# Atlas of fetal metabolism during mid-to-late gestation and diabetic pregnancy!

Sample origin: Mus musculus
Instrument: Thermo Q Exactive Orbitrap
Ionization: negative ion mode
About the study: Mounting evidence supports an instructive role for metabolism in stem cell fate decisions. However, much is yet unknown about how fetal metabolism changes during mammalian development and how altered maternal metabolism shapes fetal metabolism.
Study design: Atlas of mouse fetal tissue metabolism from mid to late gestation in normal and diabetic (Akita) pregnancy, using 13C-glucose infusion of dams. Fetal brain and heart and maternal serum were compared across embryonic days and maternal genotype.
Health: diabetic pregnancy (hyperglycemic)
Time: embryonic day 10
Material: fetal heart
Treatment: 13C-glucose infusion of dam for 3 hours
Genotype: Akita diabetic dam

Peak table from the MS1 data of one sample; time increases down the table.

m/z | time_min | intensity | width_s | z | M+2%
110.0236 | 12.46 | 1.9e4 | 37 | - | -
216.0509 | 12.46 | 1.9e4 | 17 | - | -
440.0211 | 12.46 | 1.8e4 | 17 | - | -
358.0187 | 12.46 | 1.3e4 | 20 | - | -
225.9990 | 12.52 | 8.5e4 | 20 | - | -
234.0042 | 12.52 | 5.2e4 | 20 | - | -
242.9612 | 12.52 | 4.4e4 | 94 | - | -
279.0688 | 12.52 | 4.3e4 | 31 | - | -
494.1739 | 12.52 | 2.6e4 | 13 | - | -
173.1640 | 12.52 | 2.4e4 | 20 | - | -
173.0953 | 12.52 | 2.0e4 | 13 | - | -
516.1570 | 12.52 | 1.9e4 | 13 | - | -
395.0476 | 12.52 | 1.4e4 | 17 | - | -
131.0816 | 12.58 | 2.2e5 | 24 | 1 | -
271.0815 | 12.58 | 1.1e5 | 24 | 1 | -
293.0635 | 12.58 | 1.0e5 | 31 | - | -
369.1979 | 12.58 | 9.3e4 | 20 | - | -
347.2160 | 12.58 | 8.1e4 | 20 | - | -
235.0787 | 12.58 | 7.8e4 | 27 | - | -
138.9866 | 12.58 | 6.3e4 | 126 | - | -
229.0617 | 12.58 | 6.2e4 | 27 | - | -
178.0591 | 12.58 | 5.5e4 | 24 | - | -
252.0150 | 12.58 | 5.5e4 | 20 | - | -
174.1011 | 12.58 | 5.1e4 | 24 | - | -
384.1924 | 12.58 | 4.5e4 | 31 | - | -
213.0839 | 12.58 | 4.5e4 | 27 | - | -
373.0660 | 12.58 | 4.1e4 | 24 | - | -
257.0868 | 12.58 | 4.1e4 | 27 | - | -
211.0597 | 12.58 | 3.3e4 | 24 | - | -
295.0335 | 12.58 | 3.2e4 | 31 | - | -
315.0451 | 12.58 | 3.1e4 | 34 | - | -
301.0508 | 12.58 | 3.0e4 | 34 | - | -
355.0555 | 12.58 | 2.7e4 | 24 | - | -
451.0433 | 12.58 | 2.5e4 | 27 | - | -
156.0770 | 12.58 | 2.4e4 | 24 | - | -
362.1482 | 12.58 | 2.1e4 | 27 | - | -
455.0146 | 12.58 | 1.9e4 | 27 | - | -
391.1800 | 12.58 | 1.9e4 | 20 | - | -
251.0943 | 12.58 | 1.7e4 | 27 | - | -
445.1929 | 12.58 | 1.6e4 | 17 | - | -
379.9093 | 12.58 | 1.4e4 | 108 | - | -
309.0283 | 12.58 | 1.3e4 | 13 | - | -
346.9352 | 12.58 | 1.3e4 | 80 | - | -
182.8965 | 12.63 | 7.2e4 | 30 | - | -
173.0778 | 12.63 | 2.9e4 | 20 | - | -
173.0961 | 12.63 | 2.6e4 | 20 | - | -
253.0766 | 12.63 | 2.5e4 | 27 | - | -
377.0372 | 12.63 | 1.7e4 | 31 | - | -
190.0137 | 12.63 | 1.6e4 | 20 | - | -
137.9902 | 12.63 | 1.6e4 | 119 | - | -
182.9876 | 12.69 | 9.2e4 | 31 | - | -
241.9650 | 12.69 | 2.3e4 | 98 | - | -
184.9690 | 12.69 | 2.3e4 | 65 | - | -
335.0262 | 12.69 | 1.4e4 | 27 | - | -
198.9537 | 12.74 | 2.4e5 | 147 | - | -
164.9831 | 12.74 | 7.9e4 | 87 | - | -
239.0196 | 12.74 | 1.8e4 | 41 | - | -
301.9317 | 12.74 | 1.7e4 | 91 | - | -
253.0102 | 12.74 | 1.5e4 | 27 | - | -
182.9908 | 12.80 | 1.3e5 | 48 | - | -
197.9574 | 12.80 | 6.5e4 | 144 | - | -
163.9867 | 12.80 | 3.7e4 | 87 | - | -
264.9433 | 12.80 | 2.3e4 | 94 | - | -
337.8985 | 12.80 | 1.5e4 | 158 | - | -
182.0204 | 12.80 | 1.4e4 | 24 | - | -
258.9211 | 12.86 | 1.2e5 | 169 | - | -
199.9533 | 12.86 | 3.0e4 | 126 | - | -
278.9281 | 12.86 | 1.5e4 | 144 | - | -
216.9646 | 12.86 | 1.4e4 | 133 | - | -
187.1194 | 12.92 | 2.8e5 | 24 | 1 | -
184.9893 | 12.92 | 4.0e4 | 21 | - | -
160.9687 | 12.92 | 3.6e4 | 136 | - | -
219.9396 | 12.92 | 3.3e4 | 165 | - | -
188.9938 | 12.92 | 2.3e4 | 28 | - | -
94.9699 | 12.92 | 1.5e4 | 43 | - | -
220.9359 | 12.97 | 1.2e5 | 169 | - | -
209.1014 | 12.97 | 3.8e4 | 24 | - | -
184.9351 | 12.97 | 3.7e4 | 45 | - | -
204.9982 | 12.97 | 1.6e4 | 18 | - | -
184.8955 | 12.97 | 1.4e4 | 17 | - | -
276.9319 | 13.03 | 1.1e5 | 154 | - | -
182.9876 | 13.03 | 7.4e4 | 36 | - | -
117.0397 | 13.03 | 2.6e4 | 344 | - | -
256.9448 | 13.03 | 1.3e4 | 85 | - | -
225.0037 | 13.09 | 3.2e4 | 21 | - | -
182.0091 | 13.09 | 2.7e4 | 18 | - | -
324.9101 | 13.09 | 1.3e4 | 105 | - | -
196.9756 | 13.15 | 2.8e5 | 18 | - | -
298.9136 | 13.15 | 1.1e5 | 186 | 1 | -
182.8984 | 13.15 | 7.0e4 | 36 | - | -
336.8986 | 13.15 | 5.6e4 | 176 | - | -
74.9926 | 13.15 | 5.2e4 | 290 | - | -
297.9172 | 13.15 | 3.5e4 | 155 | - | -
317.8740 | 13.15 | 2.4e4 | 22 | - | -
171.9700 | 13.15 | 1.6e4 | 14 | - | -
236.9099 | 13.15 | 1.5e4 | 194 | - | -
112.9362 | 13.21 | 6.2e4 | 22 | - | -
275.9353 | 13.21 | 3.5e4 | 136 | - | -
208.9754 | 13.21 | 2.4e4 | 18 | - | -
257.9248 | 13.27 | 3.6e4 | 147 | - | -
260.9292 | 13.27 | 3.4e4 | 145 | - | -
300.9028 | 13.27 | 2.7e4 | 186 | - | -
259.9208 | 13.27 | 2.3e4 | 147 | - | -
277.9314 | 13.27 | 2.2e4 | 172 | - | -
221.9357 | 13.27 | 1.6e4 | 165 | - | -
400.8614 | 13.27 | 1.6e4 | 92 | - | -
358.8800 | 13.33 | 2.0e4 | 114 | - | -
238.8885 | 13.40 | 1.8e4 | 60 | - | -
335.9023 | 13.40 | 1.6e4 | 141 | - | -
316.9117 | 13.40 | 1.4e4 | 102 | - | -
184.9867 | 13.45 | 3.7e4 | 40 | - | -
198.9664 | 13.45 | 1.4e4 | 138 | - | -
184.9322 | 13.51 | 3.9e4 | 40 | - | -
182.9965 | 13.51 | 3.5e4 | 36 | - | -
182.9427 | 13.57 | 1.5e4 | 88 | - | -
178.9026 | 13.57 | 1.4e4 | 242 | - | -
320.8959 | 13.63 | 5.1e4 | 155 | - | -
225.0038 | 13.70 | 8.7e4 | 25 | - | -
182.9825 | 13.70 | 3.4e4 | 51 | - | -
280.9038 | 13.70 | 3.0e4 | 214 | - | -
150.9371 | 13.70 | 1.9e4 | 139 | - | -
96.9589 | 13.75 | 2.9e4 | 36 | - | -
319.8992 | 13.75 | 1.9e4 | 93 | - | -
398.8729 | 13.75 | 1.7e4 | 75 | - | -
276.9442 | 13.75 | 1.2e4 | 127 | - | -
241.9942 | 13.81 | 3.1e4 | 22 | - | -
182.9566 | 13.87 | 1.1e5 | 47 | - | -
184.9521 | 13.87 | 3.3e4 | 135 | - | -
268.0714 | 13.87 | 2.3e4 | 138 | - | -
132.9833 | 13.87 | 1.6e4 | 131 | - | -
94.9919 | 13.93 | 2.3e5 | 95 | - | -
260.8738 | 13.93 | 1.8e5 | 29 | - | -
118.9411 | 13.93 | 7.6e4 | 32 | - | -
182.9988 | 13.93 | 2.8e4 | 22 | - | -
218.9714 | 13.93 | 2.4e4 | 18 | - | -
358.8506 | 13.93 | 2.3e4 | 32 | - | -
380.8325 | 13.93 | 1.9e4 | 29 | - | -
293.9928 | 13.93 | 1.7e4 | 14 | - | -
378.8429 | 13.93 | 1.7e4 | 21 | - | -
316.8312 | 13.93 | 1.5e4 | 22 | - | -
342.8652 | 13.93 | 1.5e4 | 25 | - | -
300.8535 | 13.93 | 1.4e4 | 18 | - | -
471.9614 | 13.93 | 1.3e4 | 18 | - | -
280.8604 | 13.93 | 1.2e4 | 21 | - | -
282.8558 | 13.99 | 5.3e4 | 29 | - | -
252.9991 | 13.99 | 4.9e4 | 25 | - | -
276.8477 | 13.99 | 1.8e4 | 25 | - | -
322.8482 | 13.99 | 1.7e4 | 25 | - | -
168.9480 | 13.99 | 1.4e4 | 155 | - | -
146.9201 | 13.99 | 1.3e4 | 18 | - | -
358.8380 | 14.05 | 2.9e4 | 32 | - | -
158.9245 | 14.11 | 1.3e5 | 29 | - | -
180.9886 | 14.11 | 2.3e4 | 25 | - | -
408.8906 | 14.11 | 1.5e4 | 114 | - | -
360.8265 | 14.11 | 1.3e4 | 25 | - | -
340.8399 | 14.17 | 1.4e5 | 25 | - | -
362.8220 | 14.17 | 4.3e4 | 28 | - | -
178.9145 | 14.17 | 2.2e4 | 29 | - | -
215.0469 | 14.17 | 1.7e4 | 263 | - | -
438.8171 | 14.17 | 1.7e4 | 28 | - | -
320.8623 | 14.17 | 1.6e4 | 22 | - | -
356.8049 | 14.17 | 1.6e4 | 25 | - | -
384.8038 | 14.17 | 1.5e4 | 32 | - | -
186.9037 | 14.17 | 1.5e4 | 25 | - | -
380.8199 | 14.17 | 1.4e4 | 43 | - | -
184.8957 | 14.23 | 2.0e4 | 56 | - | -
94.9919 | 14.29 | 2.7e5 | 22 | - | -
226.9943 | 14.29 | 2.7e4 | 22 | - | -
156.9480 | 14.29 | 1.3e4 | 183 | - | -
190.9183 | 14.35 | 2.2e4 | 132 | - | -
183.0035 | 14.35 | 2.1e4 | 14 | - | -
430.8731 | 14.35 | 1.5e4 | 125 | - | -
182.9566 | 14.41 | 9.9e4 | 63 | - | -
232.9245 | 14.41 | 4.3e4 | 107 | - | -
236.9214 | 14.41 | 1.7e4 | 153 | - | -
250.9477 | 14.46 | 1.9e5 | 128 | - | -
182.8968 | 14.46 | 8.3e4 | 53 | - | -
183.0310 | 14.46 | 5.8e4 | 54 | - | -
134.9600 | 14.46 | 4.9e4 | 297 | - | -
242.9783 | 14.46 | 4.8e4 | 21 | - | -
173.9568 | 14.46 | 4.1e4 | 121 | - | -
184.9336 | 14.46 | 3.6e4 | 57 | - | -
172.9166 | 14.46 | 2.9e4 | 146 | - | -
174.9539 | 14.46 | 2.7e4 | 124 | - | -
148.9609 | 14.46 | 2.5e4 | 149 | - | -
251.9472 | 14.46 | 2.0e4 | 128 | - | -
407.9019 | 14.46 | 1.6e4 | 93 | - | -
372.8769 | 14.46 | 1.4e4 | 81 | - | -
90.9702 | 14.53 | 2.4e5 | 297 | - | -
328.9251 | 14.53 | 1.5e5 | 100 | 1 | 11
192.9190 | 14.53 | 5.1e4 | 149 | - | -
392.8641 | 14.53 | 2.6e4 | 89 | - | -
256.8905 | 14.53 | 2.4e4 | 128 | - | -
234.9261 | 14.53 | 1.4e4 | 142 | - | -
388.8538 | 14.53 | 1.4e4 | 99 | - | -
332.8966 | 14.59 | 2.8e4 | 78 | - | -
214.9334 | 14.59 | 1.4e4 | 124 | - | -
296.8825 | 14.59 | 1.2e4 | 60 | - | -
140.9646 | 14.64 | 1.1e5 | 163 | - | -
406.9024 | 14.64 | 5.7e4 | 93 | - | -
235.9534 | 14.64 | 4.1e4 | 74 | - | -
414.8454 | 14.64 | 2.2e4 | 88 | - | -
315.8856 | 14.64 | 1.4e4 | 99 | - | -
270.8932 | 14.64 | 1.3e4 | 89 | - | -
398.8243 | 14.70 | 7.9e4 | 24 | - | -
154.9464 | 14.70 | 6.8e4 | 71 | - | -
176.9414 | 14.70 | 4.4e4 | 159 | - | -
194.9398 | 14.70 | 2.6e4 | 159 | - | -
420.8065 | 14.70 | 2.3e4 | 21 | - | -
188.9540 | 14.70 | 2.0e4 | 135 | - | -
198.9083 | 14.70 | 1.9e4 | 21 | - | -
252.9441 | 14.70 | 1.8e4 | 78 | - | -
154.9714 | 14.70 | 1.3e4 | 92 | - | -
307.9954 | 14.70 | 1.2e4 | 132 | - | -
172.9696 | 14.76 | 1.8e5 | 135 | - | -
182.9912 | 14.76 | 1.1e5 | 60 | - | -
314.8863 | 14.76 | 7.6e4 | 117 | - | -
184.9872 | 14.76 | 4.0e4 | 56 | - | -
336.8682 | 14.76 | 3.7e4 | 81 | - | -
255.9187 | 14.76 | 1.5e4 | 74 | - | -
156.9422 | 14.82 | 2.3e5 | 156 | - | -
206.0463 | 14.82 | 9.2e4 | 166 | - | -
250.0367 | 14.82 | 7.1e4 | 173 | - | -
154.9588 | 14.82 | 4.7e4 | 120 | - | -
114.9505 | 14.82 | 2.8e4 | 228 | - | -
305.9944 | 14.82 | 1.6e4 | 121 | - | -
330.9135 | 14.82 | 1.5e4 | 156 | - | -
181.9582 | 14.82 | 1.5e4 | 70 | - | -
209.8927 | 14.82 | 1.4e4 | 21 | - | -
254.9191 | 14.88 | 1.3e5 | 113 | - | -
165.9425 | 14.88 | 2.4e4 | 131 | - | -
142.9622 | 14.88 | 1.7e4 | 146 | - | -
154.9463 | 14.93 | 5.3e4 | 41 | - | -
168.9604 | 14.93 | 2.6e4 | 106 | - | -
234.9324 | 14.93 | 1.8e4 | 117 | - | -
410.8361 | 14.93 | 1.2e4 | 56 | - | -
354.8790 | 14.99 | 5.0e4 | 66 | - | -
235.9045 | 14.99 | 1.3e4 | 35 | - | -
238.8915 | 15.05 | 3.2e4 | 24 | - | -
258.8918 | 15.05 | 2.9e4 | 138 | - | -
346.8450 | 15.05 | 1.8e4 | 31 | - | -
231.9150 | 15.05 | 1.7e4 | 92 | - | -
220.8869 | 15.05 | 1.4e4 | 95 | - | -
322.8713 | 15.05 | 1.3e4 | 35 | - | -
420.8510 | 15.05 | 1.3e4 | 25 | - | -
260.8924 | 15.05 | 1.3e4 | 139 | - | -
180.9575 | 15.11 | 1.1e5 | 88 | - | -
194.9518 | 15.11 | 1.0e5 | 92 | - | -
290.0294 | 15.11 | 5.3e4 | 88 | - | -
360.8880 | 15.11 | 2.2e4 | 156 | - | -
158.9751 | 15.11 | 2.1e4 | 170 | - | -
304.8608 | 15.11 | 1.6e4 | 42 | - | -
316.0449 | 15.11 | 1.4e4 | 128 | - | -
183.0284 | 15.17 | 8.5e4 | 45 | - | -
344.8530 | 15.17 | 2.7e4 | 35 | - | -
240.8899 | 15.17 | 2.5e4 | 70 | - | -
280.8734 | 15.17 | 2.4e4 | 70 | - | -
320.8911 | 15.17 | 1.8e4 | 24 | - | -
520.8092 | 15.17 | 1.7e4 | 42 | - | -
141.9654 | 15.17 | 1.6e4 | 142 | - | -
312.8760 | 15.17 | 1.4e4 | 28 | - | -
224.9476 | 15.17 | 1.4e4 | 81 | - | -
346.8769 | 15.17 | 1.3e4 | 53 | - | -
222.9147 | 15.23 | 1.9e5 | 84 | - | -
294.9117 | 15.23 | 3.7e4 | 45 | - | -
272.0189 | 15.23 | 2.8e4 | 113 | - | -
206.9369 | 15.23 | 2.6e4 | 63 | - | -
247.9117 | 15.23 | 2.4e4 | 32 | - | -
156.9511 | 15.23 | 2.3e4 | 52 | - | -
276.9015 | 15.23 | 2.1e4 | 70 | - | -
323.8743 | 15.23 | 1.9e4 | 31 | - | -
189.9579 | 15.23 | 1.8e4 | 74 | - | -
308.8822 | 15.23 | 1.7e4 | 21 | - | -
206.9109 | 15.23 | 1.6e4 | 52 | - | -
260.8799 | 15.23 | 1.6e4 | 42 | - | -
327.9852 | 15.23 | 1.3e4 | 21 | - | -
282.9112 | 15.23 | 1.2e4 | 24 | - | -
204.9128 | 15.29 | 2.2e5 | 45 | - | -
224.9155 | 15.29 | 1.2e5 | 56 | - | -
262.9081 | 15.29 | 7.3e4 | 49 | - | -
312.0113 | 15.29 | 7.2e4 | 56 | - | -
376.8610 | 15.29 | 3.6e4 | 59 | - | -
280.8822 | 15.29 | 2.3e4 | 42 | - | -
271.9082 | 15.29 | 1.7e4 | 42 | - | -
227.9157 | 15.29 | 1.6e4 | 28 | - | -
346.8542 | 15.29 | 1.5e4 | 35 | - | -
244.9058 | 15.34 | 1.9e5 | 35 | - | -
246.9299 | 15.34 | 1.1e5 | 52 | - | -
306.8974 | 15.34 | 5.2e4 | 59 | - | -
234.9447 | 15.34 | 3.7e4 | 42 | - | -
260.9233 | 15.34 | 2.8e4 | 38 | - | -
342.8731 | 15.34 | 2.6e4 | 35 | - | -
460.8434 | 15.34 | 2.3e4 | 32 | - | -
146.9651 | 15.34 | 2.1e4 | 31 | - | -
410.8244 | 15.34 | 2.0e4 | 32 | - | -
316.8933 | 15.34 | 1.8e4 | 35 | - | -
442.8315 | 15.34 | 1.7e4 | 42 | - | -
246.9039 | 15.34 | 1.6e4 | 32 | - | -
167.9435 | 15.34 | 1.6e4 | 74 | - | -
332.8739 | 15.34 | 1.5e4 | 35 | - | -
356.0010 | 15.34 | 1.3e4 | 52 | - | -
542.7918 | 15.34 | 1.3e4 | 24 | - | -
326.8517 | 15.34 | 1.3e4 | 28 | - | -
328.8877 | 15.34 | 1.2e4 | 74 | - | -
310.8778 | 15.40 | 1.6e5 | 35 | - | -
328.8791 | 15.40 | 1.2e5 | 38 | - | -
264.9085 | 15.40 | 9.3e4 | 38 | - | -
182.9567 | 15.40 | 8.8e4 | 24 | - | -
288.8869 | 15.40 | 5.2e4 | 55 | - | -
312.9021 | 15.40 | 4.8e4 | 52 | - | -
352.8944 | 15.40 | 4.2e4 | 31 | - | -
300.9167 | 15.40 | 3.3e4 | 31 | - | -
426.8562 | 15.40 | 3.2e4 | 24 | - | -
448.8369 | 15.40 | 3.1e4 | 21 | - | -
417.9755 | 15.40 | 2.4e4 | 28 | - | -
248.9275 | 15.40 | 1.9e4 | 52 | - | -
312.1722 | 15.40 | 1.2e4 | 270 | - | -
416.8421 | 15.46 | 1.4e5 | 21 | - | -
350.8702 | 15.46 | 1.2e5 | 28 | - | -
291.8953 | 15.46 | 1.1e5 | 17 | - | -
394.8503 | 15.46 | 8.9e4 | 31 | - | -
370.8726 | 15.46 | 7.9e4 | 21 | - | -
436.8447 | 15.46 | 6.5e4 | 17 | - | -
434.8427 | 15.46 | 5.9e4 | 21 | - | -
330.8807 | 15.46 | 5.4e4 | 28 | - | -
250.9206 | 15.46 | 5.4e4 | 17 | - | -
500.8137 | 15.46 | 4.8e4 | 14 | - | -
421.8506 | 15.46 | 3.7e4 | 10 | - | -
418.8667 | 15.46 | 3.6e4 | 14 | - | -
304.9013 | 15.46 | 3.3e4 | 21 | - | -
378.8735 | 15.46 | 2.0e4 | 14 | - | -
344.8769 | 15.51 | 1.3e5 | 14 | - | -
364.8732 | 15.51 | 1.1e5 | 14 | - | -
397.8592 | 15.51 | 1.0e5 | 14 | - | -
311.8913 | 15.51 | 9.9e4 | 17 | - | -
450.8418 | 15.51 | 9.7e4 | 17 | - | -
417.8552 | 15.51 | 9.5e4 | 17 | - | -
182.9921 | 15.51 | 9.0e4 | 14 | - | -
336.8887 | 15.51 | 8.9e4 | 10 | - | -
375.8693 | 15.51 | 8.1e4 | 14 | - | -
356.8850 | 15.51 | 7.4e4 | 14 | - | -
456.8345 | 15.51 | 6.5e4 | 14 | - | -
303.9024 | 15.51 | 6.5e4 | 14 | - | -
522.8057 | 15.51 | 5.9e4 | 17 | - | -
409.8670 | 15.51 | 5.7e4 | 14 | - | -
376.8649 | 15.51 | 5.6e4 | 13 | - | -
462.8494 | 15.51 | 5.6e4 | 13 | - | -
373.8852 | 15.51 | 5.5e4 | 17 | - | -
366.8856 | 15.51 | 4.9e4 | 20 | - | -
840.6989 | 15.51 | 4.5e4 | 13 | - | -
470.8378 | 15.51 | 4.4e4 | 13 | - | -
238.9129 | 15.51 | 2.8e4 | 21 | - | -
210.0801 | 15.51 | 2.5e4 | 14 | - | -
283.9065 | 15.51 | 2.4e4 | 21 | - | -
313.9026 | 15.51 | 2.3e4 | 17 | - | -
558.8162 | 15.57 | 6.0e4 | 17 | - | -
548.8171 | 15.57 | 5.3e4 | 13 | - | -
101.9797 | 15.57 | 3.7e4 | 34 | - | -
482.8273 | 15.57 | 3.6e4 | 24 | - | -
419.8669 | 15.57 | 3.4e4 | 13 | - | -
100.9799 | 15.68 | 1.5e5 | 33 | - | -
860.0459 | 15.68 | 1.1e5 | 26 | - | -
134.9844 | 15.68 | 1.1e5 | 77 | - | -
719.2623 | 15.68 | 7.3e4 | 26 | - | -
178.9748 | 15.68 | 4.0e4 | 52 | - | -
182.9462 | 15.68 | 3.8e4 | 94 | - | -
844.7213 | 15.74 | 2.4e5 | 23 | - | -
897.7041 | 15.74 | 1.8e5 | 17 | - | -
754.0817 | 15.74 | 1.7e5 | 23 | - | -
732.0920 | 15.74 | 1.6e5 | 26 | - | -
895.3682 | 15.74 | 1.1e5 | 20 | - | -
866.7166 | 15.74 | 1.0e5 | 14 | - | -
633.2936 | 15.74 | 7.5e4 | 20 | - | -
825.0584 | 15.74 | 6.6e4 | 14 | - | -
182.9798 | 15.74 | 5.2e4 | 27 | - | -
802.7399 | 15.80 | 2.2e5 | 26 | - | -
683.4384 | 15.80 | 2.1e5 | 23 | - | -
789.4030 | 15.80 | 2.1e5 | 20 | - | -
877.7070 | 15.80 | 1.8e5 | 26 | - | -
666.2802 | 15.80 | 1.7e5 | 26 | - | -
983.6707 | 15.80 | 1.7e5 | 20 | - | -
266.9292 | 15.80 | 1.6e5 | 33 | - | -
560.3158 | 15.80 | 1.2e5 | 26 | - | -
950.6879 | 15.80 | 1.2e5 | 17 | - | -
162.9519 | 15.80 | 1.0e5 | 46 | - | -
160.9639 | 15.80 | 7.4e4 | 36 | - | -
855.7246 | 15.80 | 7.2e4 | 17 | - | -
256.9268 | 15.85 | 3.4e5 | 23 | - | -
182.9881 | 15.85 | 3.1e5 | 29 | - | -
100.9571 | 15.85 | 3.0e5 | 39 | - | -
791.7398 | 15.85 | 2.5e5 | 26 | - | -
150.9615 | 15.85 | 2.1e5 | 33 | - | -
250.9397 | 15.85 | 2.1e5 | 29 | - | -
188.9207 | 15.85 | 2.1e5 | 29 | - | -
168.9722 | 15.85 | 1.9e5 | 29 | - | -
296.9190 | 15.85 | 1.9e5 | 19 | - | -
449.8605 | 15.85 | 1.9e5 | 23 | - | -
760.7514 | 15.85 | 1.6e5 | 26 | - | -
310.9349 | 15.85 | 1.6e5 | 23 | - | -
140.9325 | 15.85 | 1.6e5 | 36 | - | -
